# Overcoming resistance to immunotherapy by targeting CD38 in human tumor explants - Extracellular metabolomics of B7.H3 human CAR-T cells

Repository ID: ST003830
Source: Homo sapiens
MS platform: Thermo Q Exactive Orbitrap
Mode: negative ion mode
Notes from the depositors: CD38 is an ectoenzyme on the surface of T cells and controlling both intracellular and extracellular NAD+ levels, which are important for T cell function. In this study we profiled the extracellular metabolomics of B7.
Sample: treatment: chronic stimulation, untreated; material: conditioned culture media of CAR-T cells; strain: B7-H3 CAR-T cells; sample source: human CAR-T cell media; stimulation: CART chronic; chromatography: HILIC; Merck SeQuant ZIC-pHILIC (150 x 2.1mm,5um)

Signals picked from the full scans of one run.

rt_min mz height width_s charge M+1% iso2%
3.06 257.077 3.2e5 13 - - -
3.08 423.123 2.3e6 20 - - -
3.08 188.035 1.0e6 16 - - -
3.08 293.106 3.6e5 16 - - -
3.08 345.145 3.3e5 38 - - -
3.08 236.067 3.2e5 18 - - -
3.10 186.040 3.6e5 17 - - -
3.12 195.041 1.5e6 17 1 9 -
3.12 165.078 7.7e5 14 - - -
3.14 232.924 6.4e5 6 - - -
3.14 205.035 4.9e5 24 - - -
3.14 95.025 3.2e5 12 - - -
3.14 121.025 2.8e5 13 - - -
3.16 117.055 2.9e6 7 - - -
3.16 353.031 1.3e6 16 - - -
3.16 111.008 1.1e6 6 - - -
3.16 777.182 7.2e5 12 1 48 -
3.16 803.176 4.7e5 9 1 52 21
3.16 365.081 4.4e5 15 - - -
3.16 245.093 4.2e5 17 - - -
3.16 707.107 4.0e5 12 1 49 -
3.16 253.046 3.5e5 40 - - -
3.16 353.227 3.0e5 15 - - -
3.16 79.957 2.9e5 17 - - -
3.18 729.089 2.5e6 13 1 43 16
3.18 95.061 1.1e6 13 - - -
3.18 139.051 7.5e5 20 - - -
3.18 391.005 6.0e5 17 1 25 -
3.18 256.046 4.6e5 21 - - -
3.18 177.018 4.3e5 12 - - -
3.18 526.185 3.6e5 30 - - -
3.20 198.040 1.3e6 17 1 11 -
3.20 161.045 7.1e5 18 - - -
3.20 110.024 6.4e5 18 - - -
3.20 88.264 6.0e5 15 - - -
3.22 176.038 2.0e6 21 1 9 -
3.22 328.151 1.3e6 31 1 17 -
3.22 682.210 7.7e5 15 1 51 15
3.22 214.035 3.5e5 17 - - -
3.22 648.999 3.1e5 16 1 33 -
3.24 154.014 2.2e6 13 1 9 -
3.24 83.014 1.8e6 5 - - -
3.24 176.522 1.6e6 15 2 12 -
3.24 705.160 1.4e6 14 1 44 -
3.24 189.040 3.8e5 13 - - -
3.24 353.013 3.8e5 16 - - -
3.24 354.033 3.1e5 8 - - -
3.25 415.023 5.1e5 20 - - -
3.25 226.017 3.6e5 10 - - -
3.25 285.025 3.0e5 12 - - -
3.27 369.043 3.8e5 28 1 19 -
3.27 131.036 3.8e5 8 - - -
3.31 189.068 1.1e6 32 - - -
3.31 199.024 5.5e5 34 - - -
3.33 257.114 1.2e6 25 1 14 -
3.35 264.087 8.1e5 20 1 19 -
3.35 242.012 6.7e5 13 - - -
3.37 379.143 7.3e5 25 - - -
3.37 144.066 5.8e5 27 - - -
3.39 166.998 2.2e6 14 1 8 -
3.39 257.030 9.5e5 15 1 12 -
3.39 203.002 3.7e5 13 - - -
3.39 71.014 3.6e5 54 - - -
3.43 223.024 6.2e5 23 - - -
3.45 135.030 1.1e6 12 - - -
3.45 117.019 7.6e5 17 - - -
3.45 161.009 4.4e5 12 - - -
3.47 124.991 6.0e5 12 - - -
3.47 168.030 4.5e5 19 - - -
3.47 238.072 3.0e5 19 - - -
3.51 217.035 2.8e6 15 1 9 -
3.52 132.057 1.3e6 5 - - -
3.52 192.049 1.3e6 5 - - -
3.52 188.002 7.8e5 17 - - -
3.52 121.052 7.4e5 6 - - -
3.52 232.065 7.0e5 24 - - -
3.52 210.088 7.0e5 56 - - -
3.52 171.067 6.6e5 6 - - -
3.52 133.042 6.6e5 24 - - -
3.52 163.062 5.5e5 6 - - -
3.52 157.052 5.0e5 7 - - -
3.52 159.067 4.2e5 7 - - -
3.52 139.076 3.5e5 12 - - -
3.52 119.035 2.9e5 51 - - -
3.54 284.041 6.4e5 19 - - -
3.56 167.046 5.5e5 17 - - -
3.56 232.924 5.2e5 7 - - -
3.58 95.061 4.5e5 21 - - -
3.60 87.045 2.7e6 19 1 4 -
3.60 193.062 1.0e6 28 - - -
3.60 200.056 6.9e5 30 - - -
3.60 281.089 5.8e5 19 1 12 -
3.60 258.920 5.0e5 121 - - -
3.60 147.030 2.9e5 22 - - -
3.62 255.088 1.6e6 21 - - -
3.62 255.098 9.7e5 24 1 13 -
3.62 227.067 6.8e5 43 - - -
3.62 107.061 6.7e5 20 - - -
3.62 203.019 6.3e5 19 - - -
3.62 126.019 5.3e5 35 - - -
3.62 313.056 2.9e5 23 - - -
3.66 111.056 8.0e5 14 - - -
3.68 145.014 1.9e6 32 - - -
3.68 243.051 7.6e5 21 - - -
3.68 221.030 4.1e5 30 - - -
3.68 299.041 3.4e5 23 - - -
3.70 124.004 1.3e6 6 - - -
3.70 225.051 7.0e5 26 1 13 -
3.70 165.055 3.3e5 20 - - -
3.72 211.072 2.2e6 17 1 10 -
3.72 194.045 1.5e6 20 1 10 -
3.72 147.066 3.7e5 21 - - -
3.74 178.047 2.2e6 25 2 17 -
3.74 109.040 1.4e6 54 - - -
3.74 138.056 1.1e6 23 1 9 -
3.74 132.057 9.6e5 5 - - -
3.74 121.052 7.0e5 5 - - -
3.74 163.062 5.5e5 5 - - -
3.74 149.047 5.4e5 21 - - -
3.74 345.126 3.8e5 10 1 20 -
3.74 122.061 3.1e5 16 - - -
3.78 166.051 1.9e6 17 1 11 7
3.78 124.004 1.8e6 10 1 6 -
3.78 359.042 3.1e5 10 - - -
3.80 101.024 2.6e6 12 1 5 -
3.80 73.029 6.6e5 12 - - -
3.81 177.022 1.4e6 21 1 8 -
3.83 227.997 2.4e6 15 1 10 -
3.83 204.033 1.8e6 21 - - -
3.83 115.003 6.5e5 28 - - -
3.83 248.997 5.8e5 19 - - -
3.83 126.056 5.8e5 24 - - -
3.83 194.049 4.5e5 21 - - -
3.83 158.028 3.7e5 22 - - -
3.85 99.009 2.2e6 12 - - -
3.85 357.101 2.1e6 31 1 19 7
3.85 228.051 1.1e6 35 - - -
3.85 203.002 9.0e5 15 - - -
3.85 247.045 4.6e5 27 - - -
3.85 393.112 3.4e5 27 - - -
3.87 125.035 6.4e5 20 - - -
3.87 128.017 4.5e5 24 - - -
3.91 218.067 6.2e5 14 - - -
3.91 153.030 4.5e5 16 - - -
3.93 132.056 1.0e6 8 - - -
3.93 185.009 8.4e5 19 - - -
3.93 121.052 7.0e5 9 - - -
3.93 232.924 5.6e5 8 - - -
3.93 163.062 5.5e5 9 - - -
3.93 213.051 4.5e5 20 - - -
3.93 171.067 4.4e5 9 - - -
3.93 198.991 4.2e5 13 - - -
3.93 204.051 3.2e5 23 - - -
3.93 174.077 3.1e5 29 - - -
3.95 199.024 9.7e5 18 1 8 -
3.95 224.020 7.9e5 13 - - -
3.95 180.030 5.1e5 31 - - -
3.95 355.074 5.0e5 33 - - -
3.95 164.035 3.8e5 31 - - -
3.97 295.039 6.2e5 24 1 24 -
3.97 258.061 4.0e5 32 - - -
3.97 136.040 3.6e5 48 - - -
3.97 277.056 3.0e5 20 - - -
4.01 333.091 2.0e6 38 1 19 -
4.03 192.033 6.9e5 39 - - -
4.03 252.087 4.5e5 28 - - -
4.03 241.046 4.0e5 24 - - -
4.03 188.093 3.7e5 38 - - -
4.05 115.040 2.0e6 12 - - -
4.05 154.070 1.6e6 29 1 11 -
4.05 157.077 1.0e6 32 - - -
4.05 589.161 1.0e6 24 1 33 -
4.07 169.062 2.2e6 31 1 10 -
4.08 103.040 2.3e6 6 - - -
4.08 152.035 6.2e5 24 - - -
4.08 222.077 5.9e5 24 - - -
4.08 211.061 2.8e5 22 - - -
4.10 245.030 2.6e6 21 1 10 23
4.10 115.040 2.3e6 17 - - -
4.10 186.040 8.2e5 18 - - -
4.10 486.136 6.2e5 10 1 22 -
4.12 249.062 2.5e6 15 1 10 -
4.12 212.002 2.2e6 15 1 10 5
4.12 127.003 1.9e6 22 1 6 -
4.12 96.977 8.5e5 227 - - -
4.12 229.083 5.6e5 36 - - -
4.12 383.091 3.6e5 37 - - -
4.14 230.066 2.8e6 14 1 11 -
4.14 183.077 2.5e6 33 - - -
4.14 158.045 1.0e6 28 - - -
4.14 181.995 6.3e5 16 - - -
4.16 161.045 7.3e5 31 - - -
4.16 158.082 3.6e5 31 - - -
4.16 437.013 3.1e5 30 - - -
4.18 145.052 2.5e6 7 - - -
4.18 132.056 2.4e6 7 - - -
4.18 121.052 2.1e6 5 - - -
4.18 163.062 1.5e6 7 - - -
4.18 148.051 1.3e6 7 - - -
4.18 131.036 1.2e6 8 - - -
